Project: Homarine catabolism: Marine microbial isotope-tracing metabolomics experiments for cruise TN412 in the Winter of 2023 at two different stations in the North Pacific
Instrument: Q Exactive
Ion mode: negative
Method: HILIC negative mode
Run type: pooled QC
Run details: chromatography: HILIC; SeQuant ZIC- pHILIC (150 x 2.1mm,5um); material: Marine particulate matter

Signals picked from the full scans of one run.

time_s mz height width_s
1494 112.998 6.1e4 12
1494 88.039 6.1e4 9
1494 197.068 5.4e4 7
1494 246.904 5.2e4 8
1494 106.016 5.1e4 8
1494 110.037 4.8e4 9
1494 111.044 4.4e4 6
1494 107.037 4.4e4 9
1494 164.057 4.2e4 6
1494 115.003 3.9e4 9
1495 129.030 1.9e5 21
1495 116.034 1.3e5 12
1495 122.071 7.2e4 7
1495 174.030 5.7e4 8
1495 126.066 5.2e4 6
1495 288.896 4.2e4 7
1495 174.078 3.9e4 8
1495 112.027 3.1e4 9
1496 124.014 1.1e5 14
1496 97.011 3.2e4 12
1497 87.008 2.0e5 26
1497 128.034 1.6e5 14
1497 85.028 1.1e5 18
1497 109.003 9.6e4 12
1497 283.264 5.3e4 9
